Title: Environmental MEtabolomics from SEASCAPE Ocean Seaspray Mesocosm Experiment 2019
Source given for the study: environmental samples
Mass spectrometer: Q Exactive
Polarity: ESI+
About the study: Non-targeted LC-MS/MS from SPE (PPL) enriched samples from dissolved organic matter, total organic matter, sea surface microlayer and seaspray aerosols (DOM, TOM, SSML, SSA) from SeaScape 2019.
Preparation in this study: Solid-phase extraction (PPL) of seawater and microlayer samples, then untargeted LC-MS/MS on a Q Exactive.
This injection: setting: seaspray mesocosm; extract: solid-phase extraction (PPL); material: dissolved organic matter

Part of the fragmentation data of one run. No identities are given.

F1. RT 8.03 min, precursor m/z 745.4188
745.4186  100

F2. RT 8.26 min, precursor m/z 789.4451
789.4443  100

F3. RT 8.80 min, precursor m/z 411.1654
109.0642  3, 113.0596  3, 135.0802  6, 139.0732  5, 152.9327  6, 175.0751  3, 177.0902  3, 183.0990  9, 188.9094  33, 189.0909  3, 191.1070  3, 202.9247  3, 229.0853  3, 244.2062  4, 245.1179  3, 259.1333  3, 262.2170  4, 273.1111  4, 277.1425  4, 297.1118  3, 337.1469  3, 375.2663  10, 392.2554  3, 393.2750  100, 411.1623  15

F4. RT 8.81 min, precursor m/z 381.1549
135.0812  9, 149.0962  9, 163.0753  10, 171.1179  8, 179.0697  9, 187.1118  10, 189.0907  9, 201.0911  18, 203.1067  11, 215.1058  16, 219.1015  10, 229.1229  17, 239.1063  8, 243.0997  17, 257.1155  16, 259.0975  9, 261.1128  14, 275.1297  9, 285.1122  13, 289.1129  9, 301.0698  17, 303.1297  19, 317.1076  9, 321.1356  11, 335.1555  10, 349.1433  25, 363.1454  11, 381.1513  100

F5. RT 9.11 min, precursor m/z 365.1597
135.0793  18, 159.0795  14, 161.0952  13, 173.0950  13, 185.0948  17, 189.0899  17, 199.1106  16, 203.1052  14, 215.1053  16, 227.1055  19, 231.1001  15, 231.1362  15, 241.0857  13, 241.1227  23, 245.0797  13, 245.1172  20, 259.0959  15, 259.1316  22, 269.1156  18, 273.1089  20, 273.1478  15, 287.1256  25, 301.1418  15, 305.1393  20, 319.1537  14, 333.1464  22, 347.1468  23, 365.1557  100

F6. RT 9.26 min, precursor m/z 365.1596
125.0593  14, 135.0807  25, 145.1004  15, 157.1008  19, 159.1159  16, 163.0749  18, 171.1161  16, 189.0899  19, 199.1113  23, 201.1266  16, 203.1061  18, 213.0899  17, 215.1056  17, 217.1216  16, 227.1062  25, 231.1012  20, 241.0844  15, 241.1219  35, 245.1146  30, 259.1310  25, 269.1172  21, 287.1282  32, 301.1433  23, 305.1403  20, 319.1552  16, 333.1452  21, 347.1478  27, 365.1566  100

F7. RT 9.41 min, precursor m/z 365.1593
135.0790  14, 161.0947  15, 171.1157  14, 185.0947  14, 187.1107  16, 189.0892  14, 199.1111  18, 213.0900  18, 213.1262  14, 217.1207  15, 227.1075  23, 231.0992  15, 231.1361  18, 241.1211  18, 245.1173  24, 255.1002  13, 259.1313  23, 269.1148  14, 273.1097  19, 273.1469  16, 287.1266  23, 301.1430  16, 305.1402  20, 319.1542  16, 329.1365  15, 333.1349  16, 347.1479  14, 365.1557  100

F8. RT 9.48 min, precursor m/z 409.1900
235.1505  79, 285.1479  79, 299.1273  85, 373.2567  79, 377.1232  100

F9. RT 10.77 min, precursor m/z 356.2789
58.0649  55, 81.0695  12, 84.0805  10, 95.0847  3, 123.1166  67, 140.1433  33, 217.1429  11, 356.2814  100

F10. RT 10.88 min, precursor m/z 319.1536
147.0794  18, 157.0997  17, 159.0795  17, 161.0948  19, 185.1306  20, 199.1119  33, 201.0896  17, 213.0905  25, 213.1268  34, 215.1046  17, 217.0835  18, 217.1209  20, 227.1052  29, 227.1424  24, 231.0995  20, 231.1355  26, 237.1258  17, 241.0839  20, 241.1217  41, 245.1144  30, 245.1519  18, 255.1383  39, 259.0927  29, 259.1312  46, 273.1471  42, 287.1283  20, 301.1414  40, 319.1555  100

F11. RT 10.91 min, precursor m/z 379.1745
119.0846  18, 135.0797  21, 145.1004  19, 147.0798  20, 185.1313  19, 187.1107  19, 199.1111  18, 213.0898  18, 213.1265  31, 217.1215  19, 227.1057  24, 229.1215  20, 231.1004  17, 241.1214  27, 243.1377  18, 245.1163  25, 255.1376  28, 259.0955  22, 259.1320  22, 269.1154  23, 273.1105  22, 283.1316  25, 287.0534  19, 301.1432  33, 305.1394  21, 319.1547  26, 333.1707  21, 379.1691  100

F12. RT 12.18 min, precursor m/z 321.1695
123.0798  8, 145.1004  7, 159.0798  7, 161.0954  7, 175.1109  6, 187.0743  7, 187.1108  6, 191.1053  6, 201.0912  9, 201.1267  12, 205.0852  6, 215.1067  9, 215.1424  9, 219.1004  7, 229.0849  8, 229.1206  11, 233.1162  8, 243.1000  9, 243.1377  14, 247.0952  7, 247.1323  6, 257.1527  7, 261.1080  13, 261.1463  11, 275.1639  9, 289.1432  7, 303.1589  12, 321.1662  100

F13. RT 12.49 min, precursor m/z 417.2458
240.2325  2, 417.2464  100

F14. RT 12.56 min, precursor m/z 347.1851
173.0961  17, 185.0954  13, 199.1123  18, 213.1288  19, 217.0856  17, 219.0629  16, 227.1061  26, 227.1429  15, 231.1011  14, 241.1213  26, 241.1585  14, 245.1163  17, 255.1010  14, 255.1385  18, 259.1318  14, 269.1169  17, 269.1521  26, 273.1482  16, 283.1686  13, 287.1264  23, 287.1624  25, 291.1218  39, 301.1805  22, 305.1751  22, 315.1227  16, 315.1593  27, 329.1726  23, 347.1802  100

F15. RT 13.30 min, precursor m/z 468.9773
169.0131  25, 174.0675  55, 175.0753  19, 186.0158  10, 219.1375  3, 300.9716  5, 324.0626  2, 326.9505  5, 327.0497  2, 341.0670  2, 342.0726  2, 468.9776  100

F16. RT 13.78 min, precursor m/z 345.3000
240.2316  37, 241.2354  52, 242.2385  100, 243.1359  3, 253.1200  4, 259.1314  5, 285.1466  6, 287.1262  6, 299.1638  4, 303.0962  4, 303.1567  5

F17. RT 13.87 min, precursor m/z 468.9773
169.0130  21, 174.0673  43, 175.0752  14, 186.0158  8, 209.0432  1, 233.0430  2, 296.0665  2, 300.9716  5, 324.0627  3, 325.0678  1, 326.9514  6, 327.0477  2, 341.0630  2, 342.0747  2, 468.9773  100

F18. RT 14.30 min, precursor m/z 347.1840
107.0851  21, 145.1002  24, 157.1005  23, 185.1327  26, 199.1113  27, 209.1314  21, 211.1114  23, 213.0897  24, 217.1209  22, 225.1271  21, 227.1054  32, 227.1430  34, 241.1221  26, 241.1591  27, 255.1375  26, 259.1681  26, 269.1555  42, 273.1111  27, 273.1475  26, 283.1689  24, 287.1268  43, 287.1634  54, 301.1779  32, 305.0795  24, 311.1606  23, 315.1578  25, 329.1733  28, 347.1840  100

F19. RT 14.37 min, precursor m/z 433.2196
86.0959  5, 93.0696  4, 95.0852  6, 119.0847  8, 121.0641  6, 121.1002  6, 133.1001  6, 135.0797  7, 135.1157  6, 143.0854  5, 145.1011  5, 149.0584  6, 149.0954  9, 151.0742  5, 153.0899  5, 159.0797  8, 161.0958  5, 165.0903  5, 205.1214  6, 213.1267  8, 239.1044  5, 241.1199  5, 295.1325  5, 313.1428  5, 327.1583  6, 345.1670  5, 389.1880  6, 433.2245  100

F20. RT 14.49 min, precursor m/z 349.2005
182.4303  8, 185.6402  9, 206.4757  9, 288.2292  100, 332.2209  46

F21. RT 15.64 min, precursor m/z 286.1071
268.0967  61, 286.1036  100

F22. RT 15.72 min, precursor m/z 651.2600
336.1202  73, 337.1236  100, 338.1259  66

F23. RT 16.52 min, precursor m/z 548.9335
169.0130  10, 174.0673  20, 175.0748  8, 186.0154  12, 299.9635  31, 300.9715  18, 468.9773  100

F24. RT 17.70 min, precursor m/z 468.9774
81.0695  1, 95.0845  1, 104.1067  4, 109.1002  2, 149.0227  4, 169.0132  22, 174.0676  44, 175.0753  14, 184.0729  1, 186.0155  9, 187.1108  2, 208.0360  2, 209.0430  2, 229.1207  2, 233.0424  2, 300.9713  4, 324.0619  3, 326.9495  5, 327.0483  3, 342.0727  2, 468.9778  100

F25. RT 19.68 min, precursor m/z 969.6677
68.0787  5, 115.8680  5, 120.9874  6, 134.9014  9, 148.1375  6, 196.2430  6, 232.0644  6, 310.3265  7, 609.6318  9, 670.9561  6, 811.1899  11, 843.7934  7, 933.0317  9, 969.6707  100

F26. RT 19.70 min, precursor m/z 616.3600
61.9291  4, 66.9803  4, 85.0951  4, 95.0848  4, 107.0837  4, 146.8466  4, 156.1008  4, 208.0931  4, 208.8240  4, 213.7871  4, 320.3375  4, 379.8805  4, 383.1463  5, 426.3372  20, 436.7203  4, 438.4303  4, 444.3471  21, 477.5164  5, 482.3611  6, 500.3752  22, 512.8616  4, 518.3837  100, 524.3060  8, 598.3437  9, 616.3524  10

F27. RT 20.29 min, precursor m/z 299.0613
60.9481  54, 79.0636  55, 88.0880  47, 89.9468  51, 136.8737  48, 145.1013  50, 160.9830  54, 165.1690  54, 166.9113  46, 171.1169  86, 193.1556  50, 197.1330  88, 225.1278  85, 278.1440  52, 281.1901  100, 284.1198  88, 285.0281  63

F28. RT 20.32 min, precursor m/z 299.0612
71.0602  38, 121.1005  41, 121.1464  35, 122.0712  38, 133.1012  85, 145.1012  39, 171.1154  43, 173.1320  62, 185.0966  33, 200.8950  39, 201.1265  43, 211.1119  62, 215.1426  38, 225.1271  100, 225.1618  39, 239.1433  44, 253.1577  53, 253.1950  48, 281.1915  53, 284.1191  72, 284.1554  72, 285.0277  66, 287.9986  65, 290.0154  39

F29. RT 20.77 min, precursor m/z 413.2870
57.0421  5, 66.9171  5, 67.0924  5, 95.0849  11, 101.0585  6, 107.0853  6, 109.1002  6, 129.0703  5, 140.1707  5, 151.1970  5, 158.0417  5, 291.0456  6, 325.9764  5, 372.1583  6, 413.2833  100

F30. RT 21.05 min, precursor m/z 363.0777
65.0578  1, 70.9965  1, 71.9869  1, 75.0703  1, 85.9293  1, 92.8586  1, 115.0869  1, 132.8704  1, 144.8326  1, 174.1866  1, 206.9352  1, 221.9593  1, 236.1563  1, 249.1258  2, 280.8628  1, 345.0655  2, 348.0546  5, 351.0205  2, 363.0750  100
